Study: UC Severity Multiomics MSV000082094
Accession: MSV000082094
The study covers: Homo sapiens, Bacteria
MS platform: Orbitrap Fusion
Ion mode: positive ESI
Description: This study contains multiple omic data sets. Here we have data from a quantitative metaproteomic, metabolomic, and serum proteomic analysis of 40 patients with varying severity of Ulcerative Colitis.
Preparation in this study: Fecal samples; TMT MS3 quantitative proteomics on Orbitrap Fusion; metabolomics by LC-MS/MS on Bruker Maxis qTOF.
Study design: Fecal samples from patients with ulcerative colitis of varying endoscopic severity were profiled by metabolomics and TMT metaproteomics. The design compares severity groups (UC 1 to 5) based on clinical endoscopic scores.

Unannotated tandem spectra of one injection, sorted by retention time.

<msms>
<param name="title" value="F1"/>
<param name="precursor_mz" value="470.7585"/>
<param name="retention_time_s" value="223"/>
<masses>447.2597 446.2567 428.2451 335.1204 330.1833 318.1142 317.1106 300.1512 299.0997 282.1415 261.1561 248.1596 234.1664 233.1621 230.1493 207.1114 199.1061 182.0795 181.0955 138.0915 124.0740 121.0833 120.0804 86.0980</masses>
<heights>4 19 3 12 2 15 100 3 10 3 6 9 4 28 2 3 4 3 3 4 3 4 40 3</heights>
</msms>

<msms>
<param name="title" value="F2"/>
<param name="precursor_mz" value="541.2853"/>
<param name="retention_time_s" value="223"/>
<masses>528.2450 502.2212 445.2072 420.2455 419.2399 417.2092 399.2018 389.6975 387.2200 341.2534 316.1844 298.1386 288.1809 287.1788 286.1735 268.1678 252.1574 251.1477 243.1260 231.1154 230.1571 229.1532 223.1532 213.1628 203.1379 201.0850 199.1012 189.1241 185.0971 171.1136 170.1040 169.0954 141.1017 133.0855 120.0812 110.0714</masses>
<heights>10 3 8 3 5 4 3 3 12 3 13 9 4 12 100 3 6 30 3 4 3 23 16 4 3 4 4 9 4 3 3 34 9 5 7 8</heights>
</msms>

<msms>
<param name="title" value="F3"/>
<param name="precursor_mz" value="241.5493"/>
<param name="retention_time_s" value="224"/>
<masses>224.0369 217.0737 215.0590 207.1216 199.0607 186.0547 185.0816 184.0709 183.0645 182.0827 176.0098 171.0855 170.0817 168.0750 167.0725 166.0653 157.0047 152.0485 151.9979 149.0945 149.0555 142.0708 141.0640 140.0587 139.0538 137.0978 129.0581 126.0418 123.0659 116.0605 115.0559 111.0787 108.0786 108.0423 95.0592 94.0510</masses>
<heights>6 6 15 5 4 6 6 5 21 4 5 7 16 19 100 34 9 4 5 6 4 7 7 14 11 6 5 4 4 5 7 5 4 10 4 35</heights>
</msms>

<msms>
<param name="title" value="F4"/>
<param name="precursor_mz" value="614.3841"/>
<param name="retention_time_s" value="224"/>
<masses>589.3225 445.2065 400.1570 393.2264 382.1807 357.2060 303.0835 286.1730 285.1468 280.1380 271.1400 267.1223 265.1161 262.1264 257.1367 251.1478 246.1797 238.1234 237.1224 235.1176 233.1231 207.1225 201.1170 195.0832 192.1006 189.1224 169.0963 166.0586 147.1136 141.1017 136.0751 130.0873 129.1036 120.0823 110.0722 101.0713</masses>
<heights>6 6 10 17 6 6 11 30 18 33 6 6 35 7 11 7 6 15 100 53 7 22 8 6 13 10 21 13 13 22 31 7 10 41 54 8</heights>
</msms>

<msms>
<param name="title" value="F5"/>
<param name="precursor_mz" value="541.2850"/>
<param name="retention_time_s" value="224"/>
<masses>529.2424 528.2417 518.2478 469.3073 445.2018 419.2362 417.2171 389.6906 387.2242 316.1859 299.1428 298.1386 288.1793 287.1785 286.1739 270.1439 252.1510 251.1477 239.1453 231.1123 229.1516 224.1571 223.1531 199.1030 189.1211 187.1048 186.0943 171.1103 169.0942 142.1035 141.1011 133.0834 120.0787 118.0864 110.0725 89.0579</masses>
<heights>3 8 3 3 8 7 3 2 6 7 3 14 4 14 100 4 5 30 4 5 6 3 23 2 12 3 3 4 35 2 17 6 8 4 3 3</heights>
</msms>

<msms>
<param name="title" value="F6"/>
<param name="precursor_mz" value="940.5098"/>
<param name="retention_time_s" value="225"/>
<masses>940.5127 764.4382 758.3808 693.3633 681.3563 680.3331 665.3947 630.2029 612.3155 593.3354 506.2979 504.2643 498.2808 482.0898 477.2425 467.2484 448.2720 447.2630 446.2594 437.1625 428.2570 396.2078 348.1920 331.1635 324.1196 317.1108 315.1388 286.1749 278.1145 261.1395 237.1199 233.1622 213.1203 205.0929 156.0841 133.0871</masses>
<heights>100 2 3 3 2 2 2 2 2 3 3 2 2 2 4 2 2 6 21 2 2 2 6 2 2 2 2 3 2 2 3 4 2 2 2 2</heights>
</msms>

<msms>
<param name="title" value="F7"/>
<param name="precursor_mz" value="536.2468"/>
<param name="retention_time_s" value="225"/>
<masses>499.2180 382.1794 362.1633 351.1441 285.1323 283.1384 271.1382 266.1159 265.1152 257.1406 247.1032 245.1222 238.1254 237.1209 235.1177 221.0878 219.1156 218.1103 217.1324 207.1211 203.1384 201.0889 193.0959 192.1005 177.1118 172.0692 171.1107 166.0592 147.0759 136.0742 130.0477 120.0805 110.0711 101.0720 86.0971 84.0466</masses>
<heights>2 4 3 2 4 5 3 2 13 3 2 3 12 100 17 4 3 5 4 5 2 3 6 3 3 3 3 6 11 16 7 7 17 4 3 4</heights>
</msms>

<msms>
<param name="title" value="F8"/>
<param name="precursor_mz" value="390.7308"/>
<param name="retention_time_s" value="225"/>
<masses>318.1833 317.1103 299.1034 274.1420 266.1138 265.1117 239.1471 207.1209 206.0978 205.0955 201.1248 195.1169 194.0876 189.0736 188.0695 179.0947 177.1001 159.0902 158.1384 157.1325 155.0691 149.0234 146.0591 141.1048 138.0940 136.0779 133.0805 131.0702 130.0718 129.1009 125.0770 120.0786 116.0677 114.0435 87.1027 86.0969</masses>
<heights>3 4 4 3 3 5 3 3 5 23 4 4 3 12 100 5 4 15 4 34 4 5 15 4 5 4 3 3 3 5 3 6 4 3 3 3</heights>
</msms>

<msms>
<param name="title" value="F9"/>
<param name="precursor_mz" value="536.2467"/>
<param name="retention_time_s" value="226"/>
<masses>499.2254 497.2043 412.1823 382.1847 364.1746 311.1348 285.1305 284.1454 283.1458 271.1336 266.1208 265.1165 260.0852 257.1372 247.1054 238.1247 237.1217 236.1123 235.1173 219.1133 218.1126 217.1313 207.1231 201.0861 193.0982 192.0999 174.0894 166.0601 147.0762 137.0756 136.0745 130.0482 129.1003 120.0808 110.0704 101.0724</masses>
<heights>3 2 2 7 2 2 6 3 8 2 5 18 2 3 3 17 100 3 13 5 8 5 3 2 4 6 3 5 15 2 18 6 2 9 10 4</heights>
</msms>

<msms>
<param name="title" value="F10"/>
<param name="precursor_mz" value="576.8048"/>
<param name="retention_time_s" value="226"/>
<masses>546.2562 528.2504 490.2784 446.2156 445.2079 411.2192 387.2257 323.1897 322.1868 298.1343 287.1795 286.1755 268.1626 261.1567 215.1387 210.1030 209.1025 189.1229 187.1068 170.0987 169.0967 141.1026 120.0815 118.0851</masses>
<heights>4 3 3 2 4 2 6 6 29 3 15 100 3 2 9 3 18 6 2 3 29 13 4 2</heights>
</msms>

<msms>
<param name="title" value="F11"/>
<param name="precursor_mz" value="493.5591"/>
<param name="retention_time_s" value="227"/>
<masses>478.2044 458.1964 400.1573 382.1912 371.1609 339.0954 293.1465 285.1268 284.0949 283.1434 265.1157 263.1351 263.1043 262.1180 245.1257 238.1242 237.1229 236.1217 235.1199 225.0918 219.1102 207.1255 202.0823 201.1230 195.0857 192.0997 180.1026 177.0883 171.1510 166.0576 138.0661 136.0745 129.1036 120.0799 116.0720 110.0705</masses>
<heights>6 7 4 6 17 9 4 5 8 14 13 6 5 8 8 14 100 7 14 5 9 7 6 6 6 11 8 5 5 4 7 32 5 16 6 35</heights>
</msms>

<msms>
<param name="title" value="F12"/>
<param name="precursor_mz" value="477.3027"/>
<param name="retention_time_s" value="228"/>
<masses>468.2406 440.2467 398.2076 397.2054 369.2118 337.1356 336.1318 332.2353 331.2324 320.1181 319.1177 318.1157 317.1099 285.1284 284.1248 257.1306 256.1311 229.1528 228.1762 227.1740 218.1508 215.1383 200.1834 199.1800 187.1424 180.0998 173.0864 171.1894 171.1093 155.0810 141.1058 129.1004 120.0791 110.0726 86.0977 84.0841</masses>
<heights>12 6 4 16 14 5 5 5 12 5 23 17 6 5 31 4 5 4 12 81 9 5 12 100 5 6 3 4 4 10 3 7 9 6 17 5</heights>
</msms>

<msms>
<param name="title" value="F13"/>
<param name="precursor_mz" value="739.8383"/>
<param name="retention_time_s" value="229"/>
<masses>739.8318 737.4113 667.1595 646.3001 611.3112 608.2867 605.2463 551.3013 534.2505 525.2826 508.2138 491.2148 482.0904 458.1958 452.2202 412.1885 397.2390 395.2593 371.1593 371.1360 347.1857 339.1077 303.1665 301.1467 271.1549 266.1213 265.1190 237.1220 234.1064 205.0960 193.1043 167.0716 132.1038 120.0828 110.0750 84.0473</masses>
<heights>53 16 7 7 6 8 6 9 13 8 6 7 6 8 7 17 7 7 13 8 7 10 9 7 8 17 100 19 13 9 7 7 7 8 9 6</heights>
</msms>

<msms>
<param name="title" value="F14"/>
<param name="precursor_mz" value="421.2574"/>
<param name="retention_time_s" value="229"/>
<masses>419.2347 419.1281 404.0926 303.1690 301.1562 299.1371 294.1551 289.1251 285.1352 257.1343 243.1103 237.1232 225.0951 219.1064 208.1003 205.0928 201.1245 195.0878 181.1017 180.1017 177.1118 166.0859 166.0629 163.0452 156.0764 146.0288 145.0473 136.0752 134.0994 133.0876 129.1036 124.0773 120.0816 111.0421 110.0713 93.0453</masses>
<heights>7 9 8 40 30 10 14 9 9 8 17 13 9 7 8 9 7 9 12 100 22 9 8 8 29 11 8 22 7 18 8 9 16 7 13 9</heights>
</msms>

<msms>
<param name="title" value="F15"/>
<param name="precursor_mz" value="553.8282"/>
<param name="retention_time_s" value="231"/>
<masses>371.2233 327.1927 327.0710 312.1379 309.1885 305.1562 303.1688 287.1474 277.1169 245.1304 243.1205 239.1483 237.1241 234.1610 233.0863 231.1099 229.1500 221.1396 208.0975 202.1276 201.1148 199.1434 199.0922 195.1180 187.1129 185.1364 180.0995 178.1203 177.1095 173.1273 155.0683 151.0942 133.0848 120.0835 111.0428 86.0979</masses>
<heights>13 20 10 10 9 19 13 28 9 11 21 37 17 10 11 9 22 11 11 9 10 9 24 51 9 10 9 10 55 21 17 15 100 14 31 18</heights>
</msms>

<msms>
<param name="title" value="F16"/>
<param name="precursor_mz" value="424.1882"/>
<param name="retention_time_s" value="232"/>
<masses>303.1686 181.1034 180.0994 136.0722 133.0838 124.0733 110.0683</masses>
<heights>6 10 100 3 2 12 2</heights>
</msms>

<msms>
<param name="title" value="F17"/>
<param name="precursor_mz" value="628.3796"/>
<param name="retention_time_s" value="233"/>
<masses>508.2709 481.2604 465.1284 413.1208 401.2349 395.1850 393.2121 371.2300 349.1897 331.1730 327.1995 305.1572 303.0865 298.1734 287.1441 286.1743 283.1758 280.1646 265.1673 261.1335 243.1240 239.1466 229.1298 221.1350 217.1565 215.1389 205.0937 199.0944 195.1228 177.1106 175.0984 155.0704 139.0741 133.0852 111.0436 89.0609</masses>
<heights>18 8 22 8 42 11 11 21 9 13 22 8 32 16 10 8 22 10 9 8 27 38 9 9 12 8 8 21 19 58 18 18 12 100 9 27</heights>
</msms>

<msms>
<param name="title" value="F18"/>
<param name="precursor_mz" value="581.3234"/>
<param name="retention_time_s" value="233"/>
<masses>419.2184 375.1982 371.2171 331.1668 327.1969 325.1575 317.1121 314.2019 303.1655 287.1497 283.1732 269.1345 261.1262 243.1173 239.1449 236.1395 235.1516 229.1541 221.1323 217.0971 214.1640 213.1566 201.1184 199.0960 195.1214 185.1634 177.1108 175.0952 157.1319 137.0603 133.0850 129.1008 127.0747 120.0778 95.0467 89.0614</masses>
<heights>7 23 11 16 18 7 14 8 16 21 25 11 9 23 28 9 10 12 17 7 12 29 12 10 16 29 65 13 8 15 100 8 12 7 12 27</heights>
</msms>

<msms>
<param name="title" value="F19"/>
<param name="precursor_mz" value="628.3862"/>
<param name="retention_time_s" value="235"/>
<masses>611.3722 525.2939 498.3046 497.3077 480.2784 469.3144 459.2758 452.2830 402.2321 399.2258 398.2389 385.2242 384.2197 371.2289 349.1805 331.1772 327.2006 305.1580 303.0838 287.1464 283.1730 271.1415 265.1617 243.1251 239.1492 221.1400 214.1172 199.0979 195.1210 177.1121 172.0736 155.0735 151.0940 134.0893 133.0859 89.0604</masses>
<heights>11 13 25 72 27 24 11 18 12 12 38 13 28 20 11 18 21 27 55 23 33 58 11 20 32 18 14 18 30 80 11 16 13 13 100 32</heights>
</msms>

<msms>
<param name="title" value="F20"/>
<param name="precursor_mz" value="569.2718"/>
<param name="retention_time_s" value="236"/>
<masses>566.3121 490.7245 412.2862 356.2112 327.2035 309.0534 303.1682 287.1325 283.1379 266.1190 265.1169 245.1288 238.1232 237.1224 235.1152 229.1547 229.1166 219.1131 215.1405 213.1187 207.1189 199.0957 193.0974 192.0985 183.1123 166.0569 159.0903 136.0729 133.0844 129.1013 120.0808 118.0829 111.0451 110.0701 84.0816 84.0475</masses>
<heights>5 5 4 4 6 14 6 5 6 9 37 5 23 100 20 5 12 6 5 4 8 8 5 8 13 4 7 9 7 7 18 8 4 19 4 7</heights>
</msms>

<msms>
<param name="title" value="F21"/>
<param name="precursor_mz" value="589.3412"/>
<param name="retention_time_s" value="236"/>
<masses>587.2834 569.3242 436.2067 415.2459 410.2122 393.1855 375.1975 371.2254 341.2145 331.1701 327.1988 304.1794 303.1653 303.0977 287.1431 283.1721 279.1112 263.1363 251.1119 243.1217 239.1484 229.1530 229.1222 219.1494 215.1384 199.0948 180.1021 178.1144 177.1107 155.0725 143.1159 137.0583 136.0748 133.0849 131.0722 89.0617</masses>
<heights>9 7 8 8 20 9 8 15 8 19 14 12 11 10 12 35 12 30 11 27 7 14 9 10 12 13 11 7 47 14 9 12 8 100 8 9</heights>
</msms>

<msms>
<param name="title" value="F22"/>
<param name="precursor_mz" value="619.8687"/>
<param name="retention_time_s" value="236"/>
<masses>468.1462 464.1830 454.1250 415.2416 411.2189 375.1975 373.1878 371.2283 359.1848 349.1877 331.1802 327.1993 315.1204 287.1467 283.1735 282.1030 263.1378 261.1368 243.1197 239.1411 237.1306 232.1271 201.1119 200.0962 199.1012 195.1273 184.1041 177.1122 173.1289 163.0574 159.0701 155.0684 152.0738 133.0846 89.0583 87.0462</masses>
<heights>21 14 8 12 7 13 11 8 9 7 9 15 8 13 39 8 12 10 11 7 10 7 8 8 14 9 9 33 9 10 7 15 11 100 18 7</heights>
</msms>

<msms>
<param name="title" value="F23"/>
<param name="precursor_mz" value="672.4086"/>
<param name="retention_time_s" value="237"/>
<masses>664.3938 507.2807 486.2355 481.2605 476.3020 459.2846 437.2310 419.2295 415.2459 387.2195 375.2032 371.2284 349.1804 331.1736 329.1581 327.2021 303.1644 287.1757 287.1469 286.1731 283.1749 256.1714 243.1206 239.1479 225.1106 221.1389 201.1118 199.0971 195.1234 177.1111 169.0955 159.0918 155.0717 137.0565 133.0870 89.0589</masses>
<heights>10 12 11 9 9 11 9 9 13 9 31 19 12 9 11 47 9 26 23 69 29 9 8 46 8 23 8 15 28 77 11 9 10 8 100 31</heights>
</msms>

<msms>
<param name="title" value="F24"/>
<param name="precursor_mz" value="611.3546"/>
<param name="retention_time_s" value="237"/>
<masses>609.2927 437.2226 419.2280 415.2459 393.2057 375.2034 371.2346 357.1926 345.0855 331.1778 309.1078 305.1526 304.0866 303.1674 303.0836 288.1506 287.1454 283.1758 263.1403 261.1274 257.1362 250.0614 244.1249 243.1200 239.1483 225.1113 221.1378 219.1288 199.0945 195.1226 177.1118 175.0945 169.0925 139.0768 133.0853 89.0609</masses>
<heights>11 13 16 12 15 19 9 14 9 13 9 20 18 24 100 9 12 10 13 18 11 9 8 42 27 9 12 12 10 23 51 9 9 10 86 45</heights>
</msms>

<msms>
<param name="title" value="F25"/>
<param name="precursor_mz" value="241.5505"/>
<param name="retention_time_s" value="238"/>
<masses>233.0276 232.0423 231.0354 218.0986 217.0692 216.0718 215.0552 199.0638 198.0576 195.0807 185.0703 184.0680 183.0664 182.0560 172.0858 170.0862 170.0578 169.0817 168.0758 167.0727 166.0657 157.0045 156.0129 154.0660 141.0680 140.0604 139.0547 108.0450 95.0603 94.0527 93.0513</masses>
<heights>2 2 7 2 4 3 7 6 3 5 3 9 21 3 6 4 3 8 30 100 35 5 2 6 3 6 5 2 8 46 3</heights>
</msms>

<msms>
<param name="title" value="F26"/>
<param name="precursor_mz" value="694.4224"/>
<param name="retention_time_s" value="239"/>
<masses>520.3295 481.2593 463.2531 432.2772 419.2281 415.2486 393.2091 375.1965 371.2278 349.1810 331.1767 328.2009 327.1999 309.1888 305.1563 300.1980 287.1483 284.1753 283.1731 279.1172 244.1237 243.1265 239.1485 221.1352 219.1230 213.1221 199.0960 195.1231 177.1119 175.0958 155.0699 137.0592 133.0861 113.0589 89.0609 87.0461</masses>
<heights>8 5 6 8 11 9 8 10 23 7 16 9 22 6 9 6 13 7 26 6 7 14 27 18 7 5 13 17 47 9 6 7 100 10 12 8</heights>
</msms>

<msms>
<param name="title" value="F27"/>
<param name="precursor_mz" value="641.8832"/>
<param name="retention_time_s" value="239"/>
<masses>543.3228 503.3087 481.2619 415.2453 371.2309 346.1293 338.1798 331.1746 327.2010 305.1587 303.1754 288.1404 287.1475 283.1736 265.1629 243.1270 239.1452 229.1542 222.1395 221.1361 217.0785 201.1114 199.0957 180.1035 178.1128 177.1102 175.0948 151.0965 137.0569 135.0848 134.0882 133.0860 131.0673 111.0428 99.0438 89.0586</masses>
<heights>9 10 9 19 15 9 12 57 24 17 10 9 30 40 17 20 18 10 9 28 12 18 27 9 14 90 10 18 12 11 21 100 9 10 12 42</heights>
</msms>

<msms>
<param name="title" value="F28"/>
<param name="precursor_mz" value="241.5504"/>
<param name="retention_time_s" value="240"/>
<masses>231.0325 217.0708 215.0565 199.0613 185.0807 184.0718 183.0669 181.0743 170.0845 169.0781 168.0768 167.0719 166.0643 157.0070 155.0688 154.0646 141.0665 140.0623 139.0535 95.0606 94.0525</masses>
<heights>9 3 11 4 6 3 30 3 2 7 27 100 43 3 2 6 3 15 7 14 36</heights>
</msms>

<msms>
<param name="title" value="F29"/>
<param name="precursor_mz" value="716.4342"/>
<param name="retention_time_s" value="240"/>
<masses>547.3270 482.0893 481.2644 459.2629 432.2797 420.2317 415.2520 393.2062 375.1980 371.2237 349.1783 344.2256 331.1709 328.2126 327.1992 303.1668 287.1464 286.1728 283.1722 269.1396 243.1218 239.1488 233.0736 221.1358 219.1212 217.1044 201.1129 199.0973 195.1207 177.1116 175.0970 155.0700 134.0888 133.0851 131.0672 89.0610</masses>
<heights>8 9 11 7 7 6 11 7 12 17 8 8 17 7 30 7 13 23 26 9 13 24 6 33 9 10 9 15 13 71 11 7 7 100 10 19</heights>
</msms>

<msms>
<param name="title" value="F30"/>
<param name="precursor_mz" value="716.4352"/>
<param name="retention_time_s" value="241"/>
<masses>699.9041 507.2773 482.0947 464.2534 463.2505 459.2760 437.2383 432.2789 419.2187 415.2544 388.2493 375.1969 371.2246 357.1841 344.2210 331.1700 327.1971 287.1762 287.1456 286.1742 283.1731 265.1620 261.1309 243.1220 239.1472 221.1362 199.0932 195.1190 177.1113 175.0978 155.0728 137.0584 134.0916 133.0845 131.0681 89.0604</masses>
<heights>6 12 8 6 8 12 9 6 10 13 12 17 23 6 8 20 16 6 11 47 26 7 7 14 20 18 11 14 80 7 7 8 6 100 6 17</heights>
</msms>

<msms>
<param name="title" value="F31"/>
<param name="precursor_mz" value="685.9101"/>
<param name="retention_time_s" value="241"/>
<masses>684.3360 668.2326 592.0950 476.3059 459.2834 419.2217 415.2525 375.1949 371.2298 359.1580 332.1758 327.2029 309.1895 305.1451 287.1412 283.1697 243.1212 239.1479 230.1126 229.1478 221.1413 219.1294 195.1236 185.1680 180.0985 178.1141 177.1093 176.1084 175.0970 166.0788 155.0704 150.0582 134.0859 133.0850 131.0700 120.0812</masses>
<heights>9 8 8 8 16 9 14 26 16 8 9 14 10 8 12 20 16 13 10 13 11 9 14 9 9 8 42 8 12 10 11 8 13 100 9 13</heights>
</msms>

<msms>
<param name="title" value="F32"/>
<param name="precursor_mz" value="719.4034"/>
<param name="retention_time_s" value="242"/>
<masses>719.3982 717.2605 525.2861 463.2549 459.2808 437.2370 419.2330 415.2509 393.2074 391.2010 375.2025 371.2252 349.1864 332.1766 331.1770 328.2036 327.2021 305.1550 287.1471 286.1751 283.1759 261.1346 243.1245 239.1476 221.1381 199.0996 195.1226 178.1164 177.1116 169.0987 155.0701 134.0885 133.0867 131.0742 113.0612 89.0604</masses>
<heights>7 9 7 7 9 10 18 8 11 6 11 17 7 6 11 9 19 11 12 61 30 8 12 14 20 9 10 10 78 8 8 6 100 10 7 21</heights>
</msms>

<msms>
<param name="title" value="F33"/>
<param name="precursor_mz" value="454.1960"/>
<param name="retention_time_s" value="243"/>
<masses>454.1969 436.1859 331.1234 330.1198 329.1118 313.1099 312.1093 311.1009 284.1145 283.1061 266.1037 257.0909 256.1168 255.1114 253.0940 252.0856 197.1103 195.0898 180.1038 167.0956 166.0864 120.0825</masses>
<heights>11 5 17 100 88 16 71 95 4 6 3 5 3 10 2 3 4 2 2 2 6 3</heights>
</msms>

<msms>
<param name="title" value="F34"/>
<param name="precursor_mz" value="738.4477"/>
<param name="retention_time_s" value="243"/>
<masses>738.4387 736.4194 736.2783 735.2815 729.9257 608.2725 520.3277 507.2787 476.3079 459.2770 437.2426 419.2154 415.2573 393.2075 388.2491 375.2001 371.2275 349.1834 344.2254 331.1769 327.1998 287.1464 283.1727 265.1634 243.1179 239.1489 221.1362 199.0989 195.1233 177.1116 175.0970 155.0679 134.0885 133.0851 131.0690 89.0602</masses>
<heights>12 11 13 16 10 8 10 12 12 16 11 11 12 11 13 20 19 11 11 7 25 16 28 7 12 18 20 8 15 83 8 8 7 100 15 19</heights>
</msms>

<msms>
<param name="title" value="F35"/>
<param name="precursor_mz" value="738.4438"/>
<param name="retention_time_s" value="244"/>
<masses>736.2811 735.2797 730.4355 729.9349 525.2883 520.3314 507.2717 503.3029 481.2555 476.3035 463.2473 459.2718 419.2272 416.2599 415.2505 375.1972 371.2238 349.1824 344.2321 331.1759 327.1984 300.2007 287.1479 284.1727 283.1721 265.1640 243.1194 239.1497 221.1390 219.1222 199.0971 195.1204 177.1107 175.0962 155.0698 133.0857</masses>
<heights>13 20 13 8 6 7 7 11 11 8 10 9 10 7 11 19 15 13 12 9 19 7 13 7 23 8 8 17 23 8 11 9 55 8 8 100</heights>
</msms>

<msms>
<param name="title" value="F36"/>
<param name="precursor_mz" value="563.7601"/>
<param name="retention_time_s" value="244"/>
<masses>529.2532 513.2238 497.2129 428.1443 412.1882 411.0692 400.1558 382.1860 305.1650 303.1660 302.1520 285.1361 266.1181 265.1154 239.1233 238.1233 237.1224 236.1213 235.1164 221.0815 219.1282 217.1270 207.1219 201.1103 193.0943 192.1056 177.0536 176.1012 174.0868 166.0586 136.0741 120.0812 116.0708 110.0724 106.0523 86.0988</masses>
<heights>2 2 5 3 4 3 4 9 2 5 2 5 3 27 2 8 100 4 16 2 3 3 6 2 2 4 5 2 4 3 13 4 3 6 3 7</heights>
</msms>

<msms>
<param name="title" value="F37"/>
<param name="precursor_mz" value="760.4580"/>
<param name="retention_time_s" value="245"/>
<masses>760.4552 548.3284 520.3210 507.2740 503.2987 463.2564 459.2833 432.2766 419.2277 416.2508 415.2497 393.2070 376.2039 375.2000 371.2307 344.2196 331.1704 327.1986 303.1653 300.2066 287.1461 283.1733 265.1625 243.1194 241.1109 239.1483 221.1378 219.1239 199.0991 178.1165 177.1116 175.0966 151.0973 134.0895 133.0852 89.0618</masses>
<heights>6 6 7 7 10 11 11 5 18 7 9 7 7 10 12 9 13 24 11 7 10 21 5 20 6 12 21 7 7 6 60 6 6 8 100 13</heights>
</msms>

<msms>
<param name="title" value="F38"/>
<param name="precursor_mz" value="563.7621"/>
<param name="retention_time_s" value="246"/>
<masses>561.3494 561.2855 515.2531 498.2145 497.2154 479.2100 400.1529 357.1557 341.1417 335.2307 283.1365 266.1316 265.1224 257.1401 244.1197 243.1382 242.1530 238.1308 237.1224 236.1292 235.1197 233.1644 227.1687 219.1361 217.1310 207.1335 192.1001 180.1013 173.1299 166.0589 138.0901 136.0747 120.0789 118.0872 106.0473 101.0705</masses>
<heights>6 4 4 4 5 4 4 7 4 4 4 4 22 3 4 4 4 13 100 6 19 4 4 8 4 5 6 4 5 4 3 19 6 4 7 6</heights>
</msms>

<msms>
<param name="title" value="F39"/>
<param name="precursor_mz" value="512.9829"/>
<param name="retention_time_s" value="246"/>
<masses>481.2571 459.2756 437.2311 415.2514 393.2091 371.2245 349.1861 327.2011 305.1530 303.1673 301.1055 287.1418 283.1805 283.1356 263.1480 239.1443 235.1179 229.1541 222.1354 221.1353 213.1172 201.1149 199.0963 196.1273 195.1225 180.1023 177.1107 175.0939 155.0681 137.0587 136.0755 133.0854 113.0581 111.0438 110.0683 89.0589</masses>
<heights>22 12 20 13 20 22 21 24 18 17 12 14 12 11 14 44 14 28 15 14 16 11 16 12 26 11 73 17 17 14 16 100 13 15 16 42</heights>
</msms>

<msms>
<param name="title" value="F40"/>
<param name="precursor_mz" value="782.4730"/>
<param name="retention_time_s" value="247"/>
<masses>774.4731 765.4367 595.3218 520.3293 482.0928 463.2411 459.2763 432.2755 415.2433 401.2120 393.2082 388.2524 375.1934 371.2227 353.2147 349.1784 331.1764 327.1980 303.1661 300.2003 287.1485 283.1746 265.1637 256.1682 243.1181 239.1468 222.1399 221.1384 195.1202 177.1110 175.0946 155.0717 134.0894 133.0850 113.0560 89.0626</masses>
<heights>10 10 12 10 16 9 12 11 12 9 10 12 12 18 13 10 11 41 20 14 25 27 12 10 12 15 8 24 14 65 15 8 11 100 8 12</heights>
</msms>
